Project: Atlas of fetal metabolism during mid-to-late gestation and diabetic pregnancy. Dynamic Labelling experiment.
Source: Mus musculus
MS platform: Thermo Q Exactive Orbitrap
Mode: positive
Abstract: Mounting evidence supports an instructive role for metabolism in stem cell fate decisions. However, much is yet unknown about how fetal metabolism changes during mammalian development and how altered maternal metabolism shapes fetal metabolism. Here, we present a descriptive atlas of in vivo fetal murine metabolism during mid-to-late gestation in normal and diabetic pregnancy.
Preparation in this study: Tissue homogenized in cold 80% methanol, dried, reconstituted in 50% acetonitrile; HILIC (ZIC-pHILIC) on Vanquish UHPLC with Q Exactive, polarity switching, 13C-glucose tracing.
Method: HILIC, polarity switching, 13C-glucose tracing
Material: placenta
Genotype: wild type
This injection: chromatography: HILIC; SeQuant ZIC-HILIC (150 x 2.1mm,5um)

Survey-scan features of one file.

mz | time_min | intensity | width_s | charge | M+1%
618.072 | 9.61 | 8.9e4 | 27 | - | -
422.035 | 9.61 | 8.3e4 | 20 | 1 | 11
618.197 | 9.61 | 6.2e4 | 23 | - | -
428.078 | 9.61 | 5.5e4 | 16 | - | -
134.045 | 9.61 | 5.2e4 | 26 | - | -
426.990 | 9.61 | 3.7e4 | 23 | - | -
265.008 | 9.61 | 2.0e4 | 20 | - | -
294.139 | 9.61 | 1.9e4 | 16 | - | -
595.062 | 9.61 | 1.8e4 | 20 | - | -
274.971 | 9.61 | 1.8e4 | 16 | - | -
386.231 | 9.61 | 1.7e4 | 13 | - | -
870.305 | 9.61 | 1.4e4 | 23 | - | -
130.123 | 9.61 | 1.4e4 | 20 | - | -
611.025 | 9.61 | 1.2e4 | 20 | - | -
545.957 | 9.61 | 1.2e4 | 16 | - | -
158.117 | 9.61 | 1.2e4 | 131 | - | -
589.950 | 9.61 | 1.1e4 | 13 | - | -
618.573 | 9.61 | 9.2e3 | 13 | - | -
84.081 | 9.61 | 7.9e3 | 42 | - | -
100.040 | 9.61 | 7.8e3 | 367 | - | -
119.086 | 9.61 | 7.6e3 | 97 | - | -
210.113 | 9.61 | 6.1e3 | 43 | - | -
617.946 | 9.67 | 8.3e4 | 27 | - | -
617.821 | 9.67 | 6.1e4 | 27 | 2 | 62
152.056 | 9.67 | 5.8e4 | 20 | - | -
706.081 | 9.67 | 5.3e4 | 27 | - | -
706.224 | 9.67 | 5.2e4 | 27 | - | -
366.096 | 9.67 | 3.1e4 | 13 | - | -
706.510 | 9.67 | 2.6e4 | 20 | - | -
794.577 | 9.67 | 2.1e4 | 30 | - | -
892.288 | 9.67 | 2.0e4 | 30 | 1 | 37
706.654 | 9.67 | 1.7e4 | 20 | - | -
823.593 | 9.67 | 1.6e4 | 26 | 3 | 103
212.075 | 9.67 | 1.2e4 | 37 | - | -
177.050 | 9.67 | 1.1e4 | 13 | - | -
247.093 | 9.67 | 1.0e4 | 34 | - | -
988.111 | 9.67 | 9.0e3 | 23 | - | -
196.080 | 9.67 | 7.5e3 | 44 | - | -
100.112 | 9.72 | 9.1e4 | 23 | - | -
248.076 | 9.72 | 7.3e4 | 17 | 1 | 26
705.937 | 9.72 | 4.7e4 | 23 | - | -
681.497 | 9.72 | 3.9e4 | 34 | - | -
386.046 | 9.72 | 3.5e4 | 20 | - | -
706.367 | 9.72 | 3.2e4 | 27 | - | -
617.696 | 9.72 | 2.9e4 | 27 | - | -
618.448 | 9.72 | 2.6e4 | 30 | - | -
176.037 | 9.72 | 2.2e4 | 17 | - | -
705.794 | 9.72 | 2.1e4 | 23 | - | -
405.160 | 9.72 | 1.9e4 | 13 | - | -
231.011 | 9.72 | 1.8e4 | 43 | - | -
359.084 | 9.72 | 1.7e4 | 13 | - | -
179.048 | 9.72 | 1.2e4 | 17 | - | -
594.559 | 9.72 | 9.3e3 | 34 | - | -
128.107 | 9.72 | 6.6e3 | 97 | - | -
309.094 | 9.72 | 6.1e3 | 30 | - | -
143.081 | 9.72 | 5.5e3 | 72 | - | -
221.149 | 9.78 | 7.7e4 | 17 | - | -
596.059 | 9.78 | 4.6e4 | 23 | - | -
681.354 | 9.78 | 4.4e4 | 31 | - | -
595.935 | 9.78 | 3.1e4 | 30 | 2 | 67
680.781 | 9.78 | 2.7e4 | 20 | - | -
798.680 | 9.78 | 2.4e4 | 27 | - | -
681.641 | 9.78 | 2.3e4 | 23 | - | -
538.082 | 9.78 | 2.1e4 | 13 | - | -
319.113 | 9.78 | 1.9e4 | 17 | - | -
278.063 | 9.78 | 1.8e4 | 17 | - | -
594.684 | 9.78 | 1.6e4 | 26 | - | -
594.810 | 9.78 | 1.5e4 | 30 | - | -
823.426 | 9.78 | 1.4e4 | 26 | 3 | 159
976.501 | 9.78 | 1.4e4 | 20 | - | -
596.561 | 9.78 | 1.4e4 | 20 | - | -
595.809 | 9.78 | 1.3e4 | 23 | - | -
952.891 | 9.78 | 1.2e4 | 30 | - | -
208.008 | 9.78 | 1.2e4 | 13 | - | -
794.911 | 9.78 | 8.7e3 | 27 | - | -
83.086 | 9.78 | 8.2e3 | 26 | - | -
149.117 | 9.78 | 7.0e3 | 43 | - | -
127.039 | 9.83 | 9.0e4 | 20 | - | -
298.052 | 9.83 | 7.8e4 | 13 | - | -
225.015 | 9.83 | 7.4e4 | 20 | - | -
681.210 | 9.83 | 6.7e4 | 27 | - | -
681.067 | 9.83 | 6.7e4 | 27 | - | -
375.113 | 9.83 | 5.6e4 | 20 | 1 | 17
680.924 | 9.83 | 5.2e4 | 31 | - | -
289.038 | 9.83 | 4.9e4 | 20 | - | -
133.059 | 9.83 | 4.3e4 | 20 | - | -
596.185 | 9.83 | 3.9e4 | 31 | - | -
207.005 | 9.83 | 3.9e4 | 20 | - | -
596.310 | 9.83 | 3.8e4 | 27 | - | -
305.000 | 9.83 | 3.3e4 | 20 | - | -
794.410 | 9.83 | 2.9e4 | 23 | - | -
484.275 | 9.83 | 2.9e4 | 13 | - | -
231.035 | 9.83 | 2.8e4 | 13 | - | -
228.025 | 9.83 | 2.5e4 | 20 | 1 | 27
128.042 | 9.83 | 2.4e4 | 20 | - | -
226.019 | 9.83 | 2.3e4 | 13 | - | -
465.050 | 9.83 | 2.1e4 | 13 | - | -
471.058 | 9.83 | 2.0e4 | 13 | - | -
878.549 | 9.83 | 2.0e4 | 28 | - | -
638.181 | 9.83 | 1.8e4 | 13 | - | -
